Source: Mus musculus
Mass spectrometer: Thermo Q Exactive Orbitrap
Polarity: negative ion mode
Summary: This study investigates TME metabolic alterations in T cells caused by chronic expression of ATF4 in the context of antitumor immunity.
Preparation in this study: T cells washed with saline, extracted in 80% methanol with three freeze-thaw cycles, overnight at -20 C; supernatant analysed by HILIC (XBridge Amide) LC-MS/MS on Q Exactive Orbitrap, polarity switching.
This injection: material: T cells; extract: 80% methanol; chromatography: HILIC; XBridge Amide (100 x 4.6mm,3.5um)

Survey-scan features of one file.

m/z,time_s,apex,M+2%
93.0094,93,5.6e5,-
109.0406,93,5.6e5,-
97.0405,93,4.8e5,-
91.0302,93,4.5e5,-
134.0359,93,3.1e5,-
112.0404,93,2.6e5,-
124.0515,93,2.3e5,-
110.0358,93,2.0e5,-
145.0509,93,1.9e5,-
72.9931,93,1.6e5,-
119.0251,93,1.6e5,-
82.0301,93,1.4e5,-
157.0515,93,1.1e5,-
159.0672,93,1.1e5,-
150.0310,93,1.0e5,-
138.0307,93,1.0e5,-
152.0465,93,8.8e4,-
146.0462,93,4.5e4,-
95.0251,95,3.3e5,-
130.0508,95,3.2e5,-
89.0151,95,2.1e5,-
99.0199,95,1.9e5,-
130.0787,95,1.5e5,-
135.0199,95,1.5e5,-
89.1125,95,1.3e5,-
129.0504,95,1.1e5,-
88.9362,95,8.8e4,-
147.0300,95,8.2e4,-
154.0621,95,7.7e4,-
186.0772,95,7.7e4,-
145.0871,95,5.3e4,-
116.0435,95,5.1e4,-
101.0243,97,2.4e5,-
116.0759,97,2.2e5,-
253.0927,97,2.1e5,-
116.0751,97,1.6e5,-
147.0450,97,1.5e5,-
179.0562,97,1.4e5,-
195.1138,97,9.9e4,-
295.1396,97,7.5e4,-
228.1239,97,6.3e4,-
159.0774,97,5.3e4,-
200.1120,97,5.0e4,-
187.1340,97,4.8e4,-
85.0661,97,4.7e4,-
88.9377,97,3.7e4,-
173.1183,97,3.2e4,-
117.0557,99,5.2e5,-
89.0275,99,5.1e5,-
89.0015,99,2.6e5,-
73.0295,99,2.3e5,-
116.0673,99,2.2e5,-
139.0512,99,2.0e5,-
126.0561,99,2.0e5,-
71.0139,99,1.9e5,-
129.0387,99,1.7e5,-
193.0981,99,1.6e5,-
243.0984,99,1.2e5,-
187.0419,99,1.1e5,-
160.0615,99,9.4e4,-
125.0243,99,8.7e4,-
227.0823,99,8.1e4,-
112.0152,99,7.3e4,-
131.0600,99,6.8e4,-
85.0298,99,6.7e4,-
139.0877,99,5.7e4,-
77.0156,99,4.7e4,-
161.0356,99,4.4e4,-
145.0619,99,4.1e4,-
132.0666,99,3.4e4,-
211.0722,99,2.8e4,-
128.0718,100,5.3e5,-
126.9050,100,3.4e5,-
131.0842,100,3.2e5,-
114.0196,100,2.9e5,-
89.0470,100,2.7e5,-
89.0209,100,2.4e5,-
191.0561,100,1.5e5,-
126.0197,100,1.2e5,-
165.0669,100,9.6e4,-
130.0758,100,9.5e4,-
160.0403,100,9.4e4,-
116.0659,100,9.3e4,-
141.0305,100,9.3e4,-
131.0764,100,9.0e4,-
131.0662,100,8.9e4,-
115.0512,100,8.4e4,-
119.0388,100,7.4e4,-
66.0178,100,6.6e4,-
229.1555,100,6.6e4,-
167.0825,100,6.4e4,-
100.0402,100,6.3e4,-
104.0433,100,6.2e4,-
295.8074,100,5.5e4,-
131.1114,100,5.0e4,-
134.0245,100,4.9e4,-
129.0953,100,4.8e4,-
145.0699,100,4.7e4,-
271.1297,100,4.5e4,-
214.1447,100,4.4e4,-
133.0948,100,3.6e4,-
159.9922,100,3.3e4,-
196.0615,100,3.0e4,-
190.0509,102,1.6e5,-
131.0925,102,1.5e5,-
228.0642,102,9.7e4,-
116.9285,102,9.2e4,-
162.0560,102,8.8e4,-
129.0598,102,7.9e4,-
158.0459,102,4.9e4,-
61.9882,104,3.3e5,-
144.0414,104,2.2e5,-
155.0825,104,1.6e5,-
145.0508,104,1.5e5,-
185.0931,104,1.2e5,-
129.0193,104,1.2e5,-
73.0170,104,1.1e5,-
164.0353,104,6.2e4,-
194.9058,104,4.0e4,-
209.0929,104,4.0e4,-
72.0091,105,1.9e5,-
87.0202,105,1.8e5,-
100.0039,105,1.4e5,-
220.8871,105,1.1e5,-
152.0023,105,8.7e4,-
127.9966,105,8.2e4,-
143.9703,105,6.8e4,-
135.9710,105,6.6e4,-
162.0196,105,6.3e4,-
89.0275,107,4.7e5,-
146.0247,107,3.6e5,-
110.0247,107,1.8e5,-
174.0560,107,1.8e5,-
96.0091,107,1.5e5,-
86.0250,107,1.3e5,-
112.0039,107,1.1e5,-
99.0087,107,1.1e5,-
141.0670,107,1.0e5,-
89.0351,107,9.8e4,-
127.0149,107,8.7e4,-
192.0665,107,7.6e4,-
118.0759,107,6.6e4,-
178.0509,107,6.2e4,-
136.0073,107,5.6e4,-
227.1035,107,4.9e4,-
166.0508,107,4.0e4,-
101.0606,109,1.9e5,-
130.1041,109,1.4e5,-
153.0305,109,9.3e4,-
181.0618,109,8.8e4,-
167.0350,109,7.0e4,-
163.0149,109,6.8e4,-
111.0087,109,6.7e4,-
89.0437,109,5.9e4,-
173.0719,109,5.3e4,-
146.0612,109,4.1e4,-
193.0617,109,4.1e4,-
184.1090,109,3.1e4,-
105.0015,109,2.9e4,-
153.0669,110,4.0e5,-
123.0564,110,2.3e5,-
102.0560,110,1.3e5,-
150.0559,110,9.9e4,-
123.0200,110,8.6e4,-
179.0825,110,7.5e4,-
179.0937,110,5.8e4,-
148.0409,110,5.7e4,-
140.0717,110,5.2e4,-
137.0720,110,4.5e4,-
246.1456,110,3.7e4,-
197.8079,110,3.7e4,-
121.0410,110,3.5e4,-
163.0514,110,3.1e4,-
118.0226,110,3.0e4,-
199.1088,112,3.0e5,-
123.0451,112,2.9e5,-
130.1267,112,2.8e5,-
122.0327,112,2.4e5,-
113.0356,112,2.0e5,-
165.0782,112,1.8e5,-
155.0461,112,1.4e5,-
189.0669,112,1.3e5,-
151.0512,112,1.2e5,-
124.0040,112,1.1e5,-
116.1051,112,9.3e4,-
154.0509,112,8.7e4,-
167.0460,112,8.2e4,-
133.0755,112,8.1e4,-
130.1000,112,7.4e4,-
143.0542,112,7.3e4,-
211.9212,112,6.5e4,-
164.0790,112,5.5e4,-
89.0377,112,5.1e4,-
198.8397,112,5.0e4,-
78.9861,112,4.9e4,-
185.1546,112,4.7e4,-
116.0582,112,4.5e4,-
116.0865,112,4.4e4,-
176.0350,112,4.3e4,-
207.0508,112,4.2e4,-
73.9707,112,4.1e4,-
117.0779,112,3.2e4,-
315.2540,112,3.1e4,-
139.0149,114,8.4e4,-
214.0485,114,4.9e4,-
146.0459,114,4.0e4,-
199.1703,114,3.9e4,-
144.0303,114,3.5e4,-
200.1404,115,2.1e5,-
168.1142,115,5.1e4,-
143.0826,115,4.1e4,-
159.0562,115,3.8e4,-
129.9338,115,3.6e4,-
222.8839,115,3.6e4,-
187.0723,117,1.5e5,-
143.0714,117,1.0e5,-
142.0871,117,8.0e4,-
87.0453,117,7.2e4,-
113.0608,117,5.7e4,-
94.9719,117,5.3e4,-
181.0541,117,3.9e4,-
130.1282,119,2.2e5,-
144.0413,119,1.5e5,-
169.0618,119,1.1e5,-
91.0554,119,6.1e4,-
146.9967,119,4.6e4,-
172.0403,119,4.5e4,-
129.0748,119,4.2e4,-
129.0925,119,4.0e4,-
125.0719,119,3.7e4,-
168.0302,119,3.0e4,-
257.1140,120,1.6e5,-
196.8426,120,1.0e5,-
143.0460,120,7.6e4,-
274.1194,120,4.0e4,-
260.1613,122,1.5e5,-
174.0884,122,5.8e4,-
158.0611,122,4.7e4,-
217.1192,122,3.4e4,-
127.0514,124,4.9e5,-
221.0665,124,1.4e5,-
212.1040,124,9.7e4,-
112.9993,124,7.8e4,-
156.9974,124,5.3e4,-
99.0450,124,5.2e4,-
116.0791,124,5.0e4,-
89.0275,125,3.7e5,-
92.9748,125,1.1e5,-
130.0473,127,2.6e5,-
152.0646,127,4.7e4,-
119.0001,129,4.1e4,-
216.1352,131,4.8e4,-
155.0713,131,3.7e4,-
131.0310,131,3.2e4,-
130.1087,132,6.5e4,-
60.0198,132,3.5e4,-
138.0562,132,3.5e4,-
132.0666,132,3.1e4,-
130.0824,134,5.3e5,-
116.0678,134,1.6e5,-
106.0410,134,7.1e4,-
213.0879,134,4.1e4,-
170.0459,134,3.6e4,-
199.0722,134,3.3e4,-
300.1564,134,3.0e4,-
92.0346,136,4.0e5,-
183.0774,136,3.7e5,-
173.0042,136,1.1e5,-
171.0774,136,8.7e4,-
126.0390,136,6.2e4,-
154.0703,136,3.9e4,-
270.1091,136,3.4e4,-
169.0982,137,1.3e5,-
243.0806,137,8.2e4,-
116.1062,137,7.4e4,-
116.0854,137,4.4e4,-
233.0929,137,4.2e4,-
119.0706,137,3.8e4,-
77.0156,137,3.5e4,-
120.0665,137,3.5e4,-
119.0541,137,3.1e4,-
157.0618,139,1.9e5,-
130.1032,139,1.3e5,-
144.0414,139,1.2e5,-
89.0343,139,1.1e5,-
139.9755,139,3.9e4,-
130.0824,141,5.4e5,-
136.8916,141,1.3e5,-
119.0306,141,8.0e4,-
129.0509,141,7.9e4,-
181.0717,141,6.1e4,-
158.9117,141,5.7e4,-
138.0672,141,3.3e4,-
92.0345,142,4.2e5,-
130.0702,142,1.5e5,-
158.9950,142,6.0e4,-
229.0980,142,4.3e4,-
132.9541,142,3.4e4,-
210.0884,144,5.1e5,-
89.0158,144,1.1e5,-
224.1039,144,1.0e5,-
156.9976,144,6.5e4,-
317.1830,144,4.3e4,-
116.0632,144,4.2e4,-
267.0906,144,3.7e4,-
184.0808,144,3.6e4,-
175.0724,144,3.1e4,-
120.0383,146,4.9e5,-
134.8946,146,3.5e5,-
101.0355,146,2.4e5,-
119.0393,146,9.7e4,-
115.0594,146,6.2e4,-
90.0306,146,4.4e4,-
195.8108,146,3.2e4,-
135.8947,147,4.3e4,-
175.0011,147,3.9e4,-
103.0230,147,3.3e4,-
116.0677,149,1.9e5,-
130.1042,151,1.2e5,-
130.1087,151,6.4e4,-
98.9668,151,5.0e4,-
200.1121,151,4.0e4,-
96.9697,152,1.2e5,-
119.0306,152,8.7e4,-
130.0731,152,5.8e4,-
116.0860,152,4.7e4,-
164.0644,152,3.7e4,-
486.1913,154,1.5e5,-
217.0029,154,9.4e4,-
130.0510,156,3.0e5,-
449.1353,156,8.1e4,-
124.0515,156,3.5e4,-
201.0255,157,7.1e4,-
156.0014,157,5.9e4,-
478.1997,157,4.5e4,-
116.2025,157,4.4e4,-
129.0743,157,2.7e4,-
120.0383,159,5.0e5,-
555.2873,159,1.4e5,-
462.2050,159,1.3e5,-
433.2148,159,1.3e5,-
239.0672,159,1.2e5,-
534.2621,159,1.1e5,-
185.1183,159,4.5e4,-
246.9052,159,4.2e4,-
547.2137,159,3.3e4,-
130.0508,161,3.0e5,-
571.2611,161,2.0e5,-
535.2825,161,1.1e5,-
226.9946,161,8.1e4,-
317.1396,161,5.0e4,-
116.0799,161,4.9e4,-
273.1270,162,1.2e5,-
465.3048,162,1.0e5,-
98.9490,162,8.4e4,-
283.1186,164,3.3e5,-
293.1792,164,2.1e5,-
89.0022,164,1.6e5,-
291.0906,164,1.6e5,-
279.1635,164,1.4e5,-
130.0705,164,1.3e5,-
459.2300,164,9.9e4,-
315.0107,164,8.2e4,-
439.1895,164,5.7e4,-
143.0212,164,4.5e4,-
309.1742,166,2.2e5,-
105.9893,166,2.1e5,-
489.2773,166,1.3e5,-
353.2002,166,8.9e4,-
404.2192,166,8.7e4,-
475.2622,166,7.5e4,-
323.1896,166,6.4e4,-
166.0510,166,3.5e4,-
462.0676,167,3.0e5,-
197.8078,167,9.7e4,-
240.1353,167,9.1e4,-
195.8107,167,6.7e4,-
265.1113,167,5.5e4,-
151.0235,167,5.3e4,-
315.2542,167,4.2e4,-
249.1356,167,4.0e4,-
200.1291,167,3.8e4,-
90.0308,167,2.9e4,-
277.1446,169,3.6e5,-
168.9893,169,2.7e5,-
122.9759,169,1.4e5,-
653.3039,169,1.1e5,-
323.1688,169,9.3e4,-
301.1115,169,8.6e4,-
259.1188,169,7.3e4,-
130.1092,169,7.2e4,-
158.0611,169,3.0e4,-
212.9791,171,2.3e5,-
197.0204,171,1.3e5,-
143.1076,171,7.4e4,-
353.3061,171,6.8e4,-
309.1530,171,6.0e4,-
131.0662,171,5.9e4,-
209.0852,172,3.1e5,-
773.5391,172,1.6e5,23
